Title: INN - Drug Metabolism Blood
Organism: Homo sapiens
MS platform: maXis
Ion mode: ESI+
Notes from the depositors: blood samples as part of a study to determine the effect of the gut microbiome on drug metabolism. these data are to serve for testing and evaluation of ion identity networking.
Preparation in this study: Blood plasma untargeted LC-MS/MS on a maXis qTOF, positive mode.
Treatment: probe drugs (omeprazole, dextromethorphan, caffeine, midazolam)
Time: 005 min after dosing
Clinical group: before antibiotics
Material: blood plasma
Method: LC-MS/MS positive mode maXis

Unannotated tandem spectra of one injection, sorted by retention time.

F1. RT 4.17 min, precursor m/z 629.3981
629.3994   10000; 626.3931   784; 618.4514   706; 373.8194   765; 307.2189   843;
249.1763   1039; 209.1272   765; 187.1114   941; 171.1095   745; 159.1008   726;
148.1049   823; 117.0533   706; 116.0879   1157; 103.0764   1392

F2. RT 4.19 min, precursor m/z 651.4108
651.4107   10000; 631.8608   522; 614.1788   1103; 563.1325   522; 501.4158   596;
483.9814   581; 459.2976   701; 418.8039   522; 348.8095   730; 260.2260   551;
219.1617   790; 177.1145   566; 133.0826   745; 103.0747   566

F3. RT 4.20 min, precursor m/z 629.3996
629.3918   10000; 597.3650   664; 540.3081   723; 497.1506   840; 489.8555   742;
488.2447   625; 449.2800   762; 337.1065   820; 300.0722   645; 293.9546   645;
282.1773   1074; 228.1150   664; 148.1064   703; 147.1055   1699

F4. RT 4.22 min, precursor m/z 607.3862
607.3807   10000; 605.3876   1239; 583.1655   1455; 510.3184   1208; 436.7651   1146;
417.1327   1455; 417.0191   1455; 241.1400   1208; 216.1161   1362; 191.1359   2694;
161.1227   1486; 153.1642   1115; 147.1021   2756; 143.0916   1146

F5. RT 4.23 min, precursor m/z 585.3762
583.6820   4221; 583.2519   7272; 582.8754   4221; 547.8444   2728; 532.3229   2922;
458.9882   3116; 458.1073   2532; 418.4137   2598; 381.3468   2792; 318.2115   3181;
297.1252   10000; 208.1221   2922; 133.0860   2922; 89.0608   4871

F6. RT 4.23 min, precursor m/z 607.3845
607.3859   10000; 605.6787   601; 605.3859   698; 592.3975   587; 585.1673   656;
519.0290   643; 505.0073   866; 472.2389   670; 453.6993   559; 263.2049   587;
189.1190   573; 147.1075   796; 100.9927   559; 87.0833   643

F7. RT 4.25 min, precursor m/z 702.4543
702.4449   10000; 697.3158   1231; 671.8674   1420; 645.4496   1262; 622.8918   1293;
610.4243   1451; 508.0212   1515; 416.9365   1326; 247.1665   1925; 195.1113   1893;
191.1251   1231; 184.0734   5174; 103.0754   2114; 89.0608   1798

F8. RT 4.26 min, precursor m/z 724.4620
724.4626   10000; 721.0314   1638; 638.4421   1021; 508.2939   958; 365.1385   894;
239.0725   1064; 204.0920   1255; 191.0809   958; 187.1177   830; 181.1025   830;
180.1102   1064; 171.0636   872; 147.1036   915; 89.0620   830

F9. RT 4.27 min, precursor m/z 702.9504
702.9506   10000; 699.9606   1428; 644.0019   1614; 634.8648   1111; 501.2707   1138;
245.1510   1746; 244.1595   1190; 205.1458   1138; 185.0748   1799; 184.0730   1561;
161.1171   1270; 103.0717   1270; 89.0612   1825; 84.0446   1111

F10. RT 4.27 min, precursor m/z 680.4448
677.4588   4430; 570.6233   5189; 560.2034   5314; 472.8841   4176; 446.2568   5063;
370.1946   4681; 294.1837   4681; 205.1453   4304; 175.1359   4681; 147.1027   4681;
145.0838   5696; 134.0901   5189; 133.0859   8986; 89.0611   10000

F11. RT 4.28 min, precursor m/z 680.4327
680.4290   10000; 678.4516   823; 677.9458   1059; 644.9169   672; 601.3239   924;
539.3091   638; 447.1854   941; 365.2469   723; 359.2281   723; 313.1292   908;
238.1457   740; 187.1116   656; 147.1021   924; 109.0757   790

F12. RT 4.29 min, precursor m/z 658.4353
655.9324   5000; 632.2045   4242; 616.1620   7503; 610.6580   4348; 586.0419   7066;
566.0618   4242; 525.1401   4457; 471.0347   4348; 238.1505   5652; 223.1414   5219;
195.8774   5109; 129.1029   4023; 120.0837   5219; 89.0593   10000

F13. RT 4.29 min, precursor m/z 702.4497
702.4492   10000; 700.4696   1039; 699.9926   1011; 625.0070   983; 575.2684   927;
566.9365   871; 407.0648   871; 387.1436   1124; 341.3020   955; 231.1024   843;
205.1443   1377; 184.0744   5142; 121.0901   815; 89.0616   1293

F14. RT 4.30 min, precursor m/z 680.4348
680.4301   10000; 677.9532   967; 640.0920   665; 614.3716   589; 609.3137   680;
524.1604   665; 430.2635   589; 389.1799   604; 376.7114   665; 242.1605   574;
169.1175   604; 161.1161   725; 147.1014   559; 133.0888   695

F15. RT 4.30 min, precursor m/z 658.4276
622.8793   3544; 617.1910   10000; 616.1763   8033; 579.1964   3780; 573.1562   4332;
570.1859   3072; 515.2287   3150; 245.1414   3544; 243.1199   3072; 205.1418   3624;
191.1320   2993; 161.0537   3465; 145.1212   3150; 145.0873   3308

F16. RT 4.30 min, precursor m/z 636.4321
633.9315   7629; 606.9960   5129; 543.9943   4737; 504.8273   4737; 466.4496   5263;
303.2234   4737; 261.1612   4866; 241.1713   6052; 205.8666   8944; 191.1260   5918;
177.1171   5263; 155.1125   7237; 133.0899   10000; 117.0923   7500

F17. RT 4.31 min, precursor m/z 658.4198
658.4218   10000; 617.1847   577; 616.1921   1421; 517.3209   534; 387.2338   703;
358.1496   534; 351.2001   520; 319.2247   520; 187.1191   591; 183.1347   534;
176.1209   745; 129.1034   703; 120.0847   1168; 117.0541   605

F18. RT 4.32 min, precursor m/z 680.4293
680.4328   10000; 657.0011   1174; 644.3936   1523; 599.1955   1206; 572.8068   1492;
479.4021   1143; 449.1278   1523; 251.1711   1523; 230.1378   1809; 218.0220   1174;
162.0040   1174; 161.1089   1682; 159.0919   1238; 131.0747   1428

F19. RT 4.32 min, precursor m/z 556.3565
556.3483   10000; 554.6757   1478; 554.3444   3240; 554.0062   5093; 553.2946   1289;
540.8364   1132; 521.3904   1069; 434.2129   1257; 367.2784   1353; 243.0067   1132;
224.9049   1163; 145.1211   2013; 89.0618   1918; 87.0453   1038

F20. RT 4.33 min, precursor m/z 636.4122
636.4042   10000; 628.5993   950; 606.3605   860; 551.0451   769; 238.1519   792;
229.8137   1018; 219.1596   1041; 177.1091   792; 155.0983   1335; 148.1080   1426;
147.1017   1583; 101.0563   814; 89.0594   814; 87.0445   973

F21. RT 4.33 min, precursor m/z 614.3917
614.3914   10000; 558.1719   1044; 514.8416   1102; 498.1554   1508; 467.3270   1014;
466.2069   1594; 317.8401   1305; 273.0070   1014; 268.1184   1072; 254.0332   1044;
190.1469   1478; 147.1032   2174; 132.1114   1188; 89.0621   1160

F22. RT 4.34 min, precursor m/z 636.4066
636.4067   10000; 604.9218   1273; 579.7963   1118; 532.7639   1242; 426.7542   1583;
388.0057   1273; 333.1005   1056; 325.2489   1180; 310.2093   1149; 299.2048   1428;
203.0531   1118; 151.0799   1087; 103.0747   2174; 89.0600   1056

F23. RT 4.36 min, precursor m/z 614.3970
614.3942   10000; 573.1433   1223; 568.6565   1223; 558.2730   1522; 557.1487   1848;
498.1561   1711; 453.4722   1440; 387.2081   1087; 297.1323   1740; 284.8091   1087;
274.8176   1114; 177.9590   1087; 145.1218   1305; 101.0629   1033

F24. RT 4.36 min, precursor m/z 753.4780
753.4789   10000; 743.3219   1519; 724.8663   1221; 723.3382   1353; 673.9419   1221;
479.3441   1617; 356.1977   1947; 322.1259   1486; 282.1688   1519; 227.0807   1254;
187.1511   1221; 184.0765   2344; 133.0883   1353; 131.0681   1254

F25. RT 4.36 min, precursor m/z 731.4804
728.9880   8335; 707.5204   8098; 529.1762   4286; 395.9011   5000; 284.8112   4642;
229.1264   4286; 225.0981   5121; 224.1299   5000; 219.2626   6070; 186.1290   6191;
175.0911   4405; 147.1022   4167; 133.0873   10000; 115.0775   4286

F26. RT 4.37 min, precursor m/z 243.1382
243.1401   10000; 233.9041   1122; 230.8703   1025; 210.8926   673; 174.0574   994;
141.9648   961

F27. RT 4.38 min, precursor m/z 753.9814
753.9778   10000; 717.0443   3225; 664.2760   2839; 657.9962   3420; 591.6613   3355;
550.3529   2194; 548.7765   2452; 522.6500   2709; 415.1994   2581; 185.0807   2645;
184.0762   5096; 183.0131   2709; 145.1284   2323; 139.0855   2258

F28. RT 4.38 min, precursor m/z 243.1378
243.1383   10000; 231.9067   1029; 230.8679   1029; 214.8870   771; 193.0198   836;
192.8813   868; 180.9743   1125; 174.9892   1287; 171.9969   740; 167.8687   1254;
159.0614   1061; 126.9700   1672; 123.1157   1350; 115.9630   1383

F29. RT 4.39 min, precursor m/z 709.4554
709.4581   10000; 707.4696   1606; 706.9644   1273; 683.9824   1212; 673.4139   1515;
669.3286   1243; 659.9028   1515; 623.3568   1243; 617.8618   1302; 566.1851   1182;
560.3538   1515; 517.0378   1182; 205.1424   1455; 117.0907   1455

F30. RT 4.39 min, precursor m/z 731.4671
731.4612   10000; 729.4825   953; 719.8440   907; 658.7751   1418; 658.6252   767;
649.2644   907; 645.8267   930; 518.4761   1186; 419.2354   861; 385.0385   814;
348.0571   721; 289.6816   1024; 237.1269   814; 184.0514   698

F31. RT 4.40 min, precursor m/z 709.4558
709.4508   10000; 573.2014   1093; 506.3029   1121; 471.0845   1149; 422.1747   1036;
400.1099   1036; 318.2160   1008; 263.1841   1121; 245.1373   1261; 219.1620   1316;
187.1175   1261; 151.0693   1064; 133.0863   1876; 89.0594   1848

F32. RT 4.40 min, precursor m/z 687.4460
687.4429   10000; 685.4654   847; 626.1429   870; 616.2010   894; 608.6913   941;
593.3210   870; 564.8947   1012; 495.3137   965; 439.8908   1153; 277.1479   965;
259.1750   1224; 223.1465   1177; 173.0999   1059; 129.1035   1294

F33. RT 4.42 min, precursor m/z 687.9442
645.0143   6192; 643.9417   8251; 623.7951   6668; 603.4009   7934; 591.4882   9203;
478.1980   6668; 461.7979   7461; 293.2039   6030; 198.1389   6030; 185.1705   7461;
161.1219   6030; 136.0766   10000; 129.0903   7299; 114.0933   6350

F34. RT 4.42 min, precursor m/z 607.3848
607.3810   10000; 604.9046   1163; 561.6843   1213; 519.1854   891; 492.8313   966;
368.3286   1114; 344.8383   1188; 323.1251   891; 293.2054   1015; 221.1340   1089;
209.1112   1213; 208.1182   1287; 173.1180   1114; 130.0863   1139

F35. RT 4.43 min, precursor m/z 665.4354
665.4299   10000; 619.9894   903; 586.4830   927; 548.8185   1331; 521.7959   950;
396.7719   1045; 286.2122   1331; 207.1737   1188; 205.1490   1093; 187.1160   903;
181.1109   1045; 172.1127   1901; 133.0870   1592; 103.0768   1449

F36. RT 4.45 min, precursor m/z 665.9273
665.9240   10000; 663.4281   1350; 622.0400   1207; 609.2040   1121; 605.9623   1121;
576.9863   1437; 425.2390   1178; 295.9189   1753; 294.2085   1149; 259.1650   1207;
253.1503   1265; 217.1221   1149; 191.1322   1379; 84.0486   1092

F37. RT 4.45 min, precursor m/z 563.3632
563.3592   10000; 561.3890   820; 513.5798   1088; 499.9071   840; 352.1919   916;
238.2280   840; 193.1380   744; 189.1234   1202; 179.0019   820; 177.1067   801;
159.1438   744; 115.1112   725; 103.0766   1030; 80.9484   744

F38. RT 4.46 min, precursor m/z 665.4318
662.0797   8838; 622.0273   9533; 617.1387   8604; 564.1482   9071; 552.8007   8604;
520.7941   7909; 498.0744   8137; 428.9971   8838; 369.2241   8371; 205.1446   7909;
184.0801   8604; 129.0904   10000; 103.0785   7909; 88.9837   8371

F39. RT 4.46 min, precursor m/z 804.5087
804.5182   4509; 802.3572   2981; 796.4728   1882; 651.2877   1726; 529.2366   1726;
518.8000   1765; 506.3609   1882; 350.2299   1765; 225.1097   1960; 185.1626   1569;
184.0747   10000; 159.1083   2705; 147.1009   1882; 129.1102   2510

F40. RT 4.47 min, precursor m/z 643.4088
643.4128   10000; 641.7191   1250; 525.4210   1750; 492.1205   1194; 486.7434   1028;
479.1323   1278; 436.7855   917; 424.7693   1111; 398.2590   1028; 343.2179   1166;
297.1812   1583; 169.1142   1472; 160.1090   1417; 89.0598   889

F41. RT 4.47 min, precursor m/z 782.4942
782.4998   6255; 780.0164   1527; 770.0048   1844; 753.3547   1989; 724.3582   1326;
691.4848   1326; 607.3362   1095; 543.1426   1095; 384.2321   1124; 197.1405   1124;
184.0741   10000; 127.0030   1296; 103.0552   1326; 86.0947   1066

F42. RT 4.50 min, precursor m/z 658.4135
658.4178   10000; 656.4291   1810; 636.3126   1254; 606.2293   1476; 514.8668   1282;
421.0598   1170; 389.0389   1449; 275.1903   1198; 269.1690   1337; 197.0487   1226;
186.1277   1226; 163.9989   1393; 133.0891   3008; 104.0535   1226

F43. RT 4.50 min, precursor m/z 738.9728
738.9702   10000; 737.4678   2334; 735.4592   2224; 709.0524   2390; 658.6061   2111;
561.7111   4056; 539.0762   2001; 387.1268   2834; 339.2873   2334; 297.0953   2057;
281.1303   2334; 147.1044   2057; 144.1143   2834; 107.9687   2001

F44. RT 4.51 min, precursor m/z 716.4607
716.4624   10000; 713.9183   1423; 704.8243   1284; 605.3652   1111; 536.0408   1284;
483.1143   1215; 391.2579   1180; 372.8539   1111; 230.1492   1354; 229.1512   1493;
195.1190   1909; 189.1039   1423; 114.9648   1146; 89.0592   1284

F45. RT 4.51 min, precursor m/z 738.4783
738.4731   10000; 734.9710   1091; 717.5000   1000; 715.1040   1576; 702.9075   1000;
623.3543   1152; 623.0925   970; 440.8623   1030; 411.2997   1302; 275.0995   1091;
183.1290   1091; 147.0999   939; 101.0984   970; 89.0594   3091

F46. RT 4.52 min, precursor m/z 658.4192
658.4220   10000; 656.7459   1224; 656.4019   2993; 639.6188   1565; 617.1910   1394;
616.1738   1769; 584.8595   1735; 567.1647   1327; 497.2057   2245; 347.1422   1394;
238.1531   1190; 231.1362   1293; 120.0808   1259; 103.0740   1666

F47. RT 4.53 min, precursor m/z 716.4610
716.4573   10000; 680.4434   1707; 656.7941   907; 646.6262   929; 642.0371   886;
585.8525   929; 517.3041   778; 474.9330   821; 259.1554   864; 205.0333   778;
191.1279   1469; 147.1009   1598; 131.1135   778; 86.0984   756

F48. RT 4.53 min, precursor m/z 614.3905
614.3918   10000; 612.7039   1022; 612.4196   851; 597.7066   803; 541.8191   1119;
476.1689   779; 417.3877   974; 339.1385   876; 299.1435   876; 271.1072   900;
189.1578   876; 147.1031   1387; 133.0909   1071; 101.0979   876

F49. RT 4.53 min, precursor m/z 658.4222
658.4164   10000; 614.1767   1108; 609.7631   1054; 602.2907   1135; 559.9215   1054;
491.1654   1054; 484.9852   1271; 451.1332   1000; 412.1774   1054; 385.2081   1189;
310.2072   1135; 237.1650   1135; 87.0737   1108; 86.0979   1027

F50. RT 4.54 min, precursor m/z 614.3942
614.3937   10000; 600.2575   1577; 591.0141   809; 585.3761   1038; 557.1642   1390;
459.7224   789; 374.2202   789; 242.7514   789; 227.0594   809; 187.0825   789;
165.0993   789; 159.1363   913; 102.0971   1100; 101.0959   1038

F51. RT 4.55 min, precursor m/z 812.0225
808.5908   1342; 691.4849   793; 616.3587   915; 544.5896   1118; 475.7063   793;
466.2374   1118; 441.1945   874; 423.2388   732; 293.7009   1138; 249.1629   894;
187.0737   874; 185.0923   752; 184.0754   10000; 159.0987   732

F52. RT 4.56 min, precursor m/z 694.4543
694.4502   10000; 691.9417   3913; 650.4084   2794; 360.1320   2607; 227.1769   2670;
209.0953   2607; 196.9327   2670; 190.9032   2670; 173.1062   3227; 161.1203   3290;
147.1038   2857; 103.0751   2919; 101.0603   4782; 89.0587   4408

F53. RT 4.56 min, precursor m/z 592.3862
590.3248   6029; 589.3682   6029; 577.3543   10000; 572.7753   6191; 547.0204   7142;
530.2980   7461; 496.8174   5873; 351.2227   6824; 337.2716   7936; 227.1588   7779;
224.1301   7299; 133.0857   5873; 125.0334   5716; 89.0600   9681

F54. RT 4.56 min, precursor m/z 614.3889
614.3896   10000; 612.0496   1263; 568.1328   828; 559.0170   870; 558.1661   1656;
462.2025   766; 435.1963   766; 418.8070   766; 365.0797   766; 295.0511   724;
238.1584   1056; 179.0473   787; 159.1417   766; 133.0878   1407

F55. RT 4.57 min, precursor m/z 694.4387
694.4419   10000; 672.8787   916; 616.8564   986; 578.0856   916; 563.3503   963;
533.3147   845; 472.8696   916; 379.2849   1221; 265.2012   869; 210.1282   1549;
195.1188   1244; 191.1304   1127; 179.1154   963; 86.0942   798

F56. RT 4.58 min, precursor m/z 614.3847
614.3927   10000; 612.7214   931; 612.3879   2261; 612.0519   984; 606.2853   905;
593.8940   931; 529.6595   1410; 486.3323   1011; 366.7581   1170; 361.2398   958;
346.7917   984; 299.1458   1862; 271.1055   878; 253.1541   1064

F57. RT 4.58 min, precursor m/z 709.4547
709.4469   10000; 692.2665   1166; 644.1985   1078; 506.9325   1895; 349.2256   1137;
337.2447   1195; 284.8160   1137; 224.0058   1108; 201.1303   1137; 191.0860   1254;
184.0746   1283; 177.1131   1021; 89.0591   1254; 87.0821   1516

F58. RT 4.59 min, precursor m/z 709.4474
707.4734   10000; 650.4057   8891; 639.2401   8095; 578.2991   6823; 552.0377   9209;
519.2609   8254; 449.0644   7141; 414.2896   7300; 266.1963   7777; 259.1628   7618;
236.1565   8409; 235.1127   6982; 87.1087   7936; 87.0838   6668

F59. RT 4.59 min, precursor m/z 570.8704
570.8684   10000; 569.3439   2816; 548.6912   2529; 508.6873   2299; 478.2665   2356;
425.1798   2242; 415.3769   3218; 364.0257   2586; 346.3086   2645; 275.2088   2299;
270.1117   2472; 255.2411   2702; 210.1303   2185; 175.1350   2702

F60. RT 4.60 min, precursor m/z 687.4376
687.4391   10000; 685.4697   2057; 638.0684   800; 618.5611   762; 608.8479   800;
608.5084   685; 580.5384   705; 551.1099   800; 536.9934   800; 337.3062   762;
303.2083   1124; 203.1677   762; 191.1308   876; 145.1264   1295

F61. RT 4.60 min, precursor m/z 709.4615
709.4561   10000; 665.2055   696; 607.0716   928; 604.1439   717; 506.0325   675;
494.1664   739; 434.0881   654; 367.2758   717; 282.1706   1034; 275.1960   907;
197.1606   696; 186.0816   654; 171.1075   759; 133.0888   781

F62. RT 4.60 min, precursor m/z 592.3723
589.8730   10000; 589.3730   5150; 558.0556   3764; 554.3319   3764; 465.0407   3863;
451.2975   3961; 344.1972   4455; 317.2531   4159; 301.1583   8618; 259.1689   5545;
158.0943   5348; 148.0021   4060; 133.0850   3665; 103.0770   5150

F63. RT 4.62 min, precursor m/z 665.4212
665.4197   10000; 662.9536   1007; 660.4636   1054; 655.7823   913; 643.4075   913;
620.2707   890; 550.3246   1147; 523.9368   843; 510.4902   1194; 381.2555   867;
223.1430   913; 165.1083   1194; 127.0747   960; 89.0600   1826

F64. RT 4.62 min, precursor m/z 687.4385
687.4403   10000; 649.8713   807; 529.1208   630; 491.2651   630; 488.7123   614;
384.7000   646; 367.2358   695; 249.1772   630; 235.9220   679; 191.1282   614;
159.1445   856; 147.1056   1196; 146.1276   630; 89.0574   743

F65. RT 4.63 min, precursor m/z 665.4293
665.4293   10000; 628.8961   666; 600.1104   592; 582.9543   636; 537.1706   754;
481.0320   710; 476.2804   666; 293.9205   606; 253.1732   902; 223.1385   799;
212.1010   784; 145.1226   681; 117.0899   784; 89.0615   961

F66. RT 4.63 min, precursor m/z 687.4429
687.4443   10000; 602.1741   1741; 570.1804   956; 561.9651   1250; 516.1582   883;
453.1897   980; 439.0783   1103; 428.8414   907; 253.1594   956; 244.0187   858;
209.1508   883; 190.1451   858; 101.0577   1226; 87.0812   907

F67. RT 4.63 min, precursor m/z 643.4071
643.4158   10000; 641.7375   2040; 641.4305   1379; 633.4219   1149; 530.9939   1121;
463.2205   2040; 361.2755   1121; 313.1401   1265; 286.9968   1552; 283.0160   2126;
212.9377   1265; 103.0775   1379; 83.0847   1322; 83.0221   1350

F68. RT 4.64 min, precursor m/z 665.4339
663.9003   7666; 663.4543   10000; 662.4094   6830; 622.0239   6501; 293.2000   7499;
262.1167   6167; 231.1364   6167; 217.1931   9164; 213.1125   7331; 186.1260   5833;
185.0199   5833; 177.1186   6501; 133.0848   6167; 87.0438   6167

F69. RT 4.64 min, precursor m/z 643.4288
641.7396   5318; 641.4321   10000; 640.9290   5000; 640.7169   4040; 369.7733   4040;
244.8522   5424; 243.1397   4361; 235.1525   3934; 186.1071   4255; 133.0882   3828;
131.1109   4891; 117.0899   4255; 103.0811   5742; 101.0612   4149

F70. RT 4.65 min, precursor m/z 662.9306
651.0625   6416; 622.0408   6416; 592.8755   5820; 581.2038   6865; 565.1771   7314;
544.3998   6118; 514.3309   7163; 407.8696   5820; 332.1157   6270; 324.2118   7612;
294.2241   5820; 285.1733   5522; 169.1221   10000; 133.0863   5972

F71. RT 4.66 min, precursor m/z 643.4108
643.4111   10000; 641.4608   771; 641.3860   752; 472.9051   1015; 463.2168   1860;
424.2139   940; 398.7521   827; 370.0607   940; 355.2859   714; 208.1700   846;
177.1181   1428; 133.0842   1071; 104.0811   695; 89.0607   921

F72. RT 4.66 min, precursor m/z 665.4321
665.4324   10000; 661.4455   1617; 477.6766   1453; 467.2136   1353; 456.7876   1387;
407.7729   1155; 394.1268   1122; 379.1742   1617; 327.9809   1420; 214.1594   1320;
196.0453   1387; 194.0897   1453; 177.1114   1254; 171.1161   1453

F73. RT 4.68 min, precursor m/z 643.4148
643.4151   10000; 640.9088   1276; 543.2643   1544; 523.2211   1241; 501.3376   1309;
481.2419   1477; 391.4616   1410; 363.4152   1913; 331.8692   1376; 283.0193   2181;
222.1574   1309; 189.1109   1343; 133.0934   1410; 115.1138   2483

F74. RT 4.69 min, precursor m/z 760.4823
760.4833   4951; 758.5665   2358; 757.0981   1860; 757.0197   1428; 756.9194   1528;
756.8608   2026; 756.5552   1495; 487.3013   1495; 466.9154   1462; 222.1316   1428;
215.1254   1428; 209.1044   1462; 184.0760   10000; 124.9905   1495

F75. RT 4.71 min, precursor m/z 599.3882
599.3909   10000; 597.3693   1150; 533.4019   1390; 515.9892   1123; 497.5157   1150;
337.2744   6147; 313.1526   1337; 281.2010   1096; 267.1120   1042; 223.1384   1096;
186.1277   1069; 133.0878   1016; 117.0576   1203; 102.1040   1498

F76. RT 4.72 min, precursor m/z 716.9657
716.9643   10000; 713.9865   1019; 697.4810   1019; 609.8551   1072; 605.6069   1019;
345.9856   1126; 327.2161   1099; 290.8115   1770; 263.1833   1046; 222.9043   1234;
203.1320   1126; 202.1568   1072; 156.9912   1072; 119.0666   1475

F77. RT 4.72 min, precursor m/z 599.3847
599.3853   10000; 375.1557   1035; 337.2734   1294; 337.2446   1294; 319.2272   1153;
314.1598   965; 301.1530   1365; 299.1405   1647; 263.2325   1200; 221.2349   965;
189.1670   917; 145.1234   1200; 95.0792   965; 89.0572   941

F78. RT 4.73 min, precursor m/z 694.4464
694.4437   10000; 689.1715   1637; 677.0511   1536; 673.4214   1536; 670.0687   1468;
661.3802   1433; 519.2881   1774; 517.2771   1433; 305.2447   1433; 253.1576   1433;
230.1573   1706; 213.1683   1604; 181.1360   1433; 86.0975   1468

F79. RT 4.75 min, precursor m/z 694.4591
658.3692   8246; 653.3538   8070; 639.3497   6842; 636.6156   7018; 519.3311   8947;
517.2853   7719; 316.1642   7193; 208.9566   9649; 200.1383   6842; 185.0766   6842;
175.1413   8070; 145.1251   8596; 115.1146   7719; 89.0603   10000

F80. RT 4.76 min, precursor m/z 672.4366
672.4354   10000; 628.2851   793; 553.9801   752; 510.3270   833; 430.3091   935;
271.2379   732; 219.1627   752; 217.1834   712; 215.1363   732; 213.1545   793;
117.0941   813; 89.0578   854; 81.0316   772; 80.9472   691

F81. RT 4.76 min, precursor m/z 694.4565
694.4548   10000; 692.4281   1085; 673.4079   1000; 664.4060   1042; 549.3970   872;
517.2820   851; 444.2963   830; 427.8181   1000; 252.1662   745; 186.1308   872;
184.0765   809; 161.1170   723; 131.1060   723; 101.0585   723

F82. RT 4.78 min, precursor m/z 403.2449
401.3420   1604; 387.3390   1365; 379.2629   1092; 365.3401   1126; 339.7195   1433;
337.9918   1126; 319.1414   1194; 309.9789   1399; 282.8239   1126; 241.0089   1194;
209.1179   10000; 179.9797   1160; 125.0603   1946; 109.1021   1058

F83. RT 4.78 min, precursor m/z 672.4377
672.4297   10000; 669.9559   875; 641.9016   875; 547.5223   1064; 471.5363   1135;
350.2297   1064; 335.0255   851; 325.2029   875; 253.1592   828; 247.2048   1466;
177.0256   1111; 159.1431   1064; 117.0549   851; 103.0801   851

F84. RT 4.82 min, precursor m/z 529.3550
529.3497   5674; 527.3668   718; 527.3274   1598; 527.2700   1005; 516.3004   682;
512.3426   1113; 490.3765   736; 454.9673   772; 452.3881   718; 369.2841   1005;
308.1872   916; 307.1902   10000; 289.1779   3125; 250.1911   682

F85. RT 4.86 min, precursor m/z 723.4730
723.4696   10000; 721.4384   1135; 720.9784   2515; 720.7920   1104; 720.5009   1135;
713.0051   1381; 517.1895   1104; 497.7668   1381; 459.7698   1257; 403.2224   1074;
267.1344   1288; 207.1360   1350; 203.1467   1135; 133.0854   1135

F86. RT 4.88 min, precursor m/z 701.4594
701.4579   2537; 185.0771   434; 184.0753   10000

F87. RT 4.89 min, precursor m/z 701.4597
701.4560   2410; 185.0768   458; 184.0754   10000

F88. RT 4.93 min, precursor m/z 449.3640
449.3701   7085; 431.3562   10000; 431.3126   2068; 430.3433   1960; 429.3341   1960;
413.3465   4929; 411.3507   1331; 405.3700   1331; 403.3605   5215; 403.3172   1583;
390.3564   2051; 389.3440   6548; 279.2318   2571; 189.1626   1349

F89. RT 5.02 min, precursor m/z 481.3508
481.3503   10000; 479.3370   1578; 478.3135   316; 467.3750   526; 465.3590   305;
449.3667   493; 445.3718   299; 429.3325   526; 340.2696   366; 339.2553   1379;
291.2335   371; 231.1803   366; 161.1321   476; 127.1110   310

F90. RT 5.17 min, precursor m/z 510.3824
510.3839   10000; 508.3742   1304; 507.3699   4943; 494.4039   1253; 493.3878   1149;
491.3700   1784; 473.3802   1046; 340.2489   1441; 339.2497   4753; 325.1860   1166;
223.1377   1321; 207.1739   1201; 188.1614   943; 161.1325   1321

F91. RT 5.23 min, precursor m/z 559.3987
559.3969   10000; 557.3807   7886; 339.2488   527; 179.1395   572
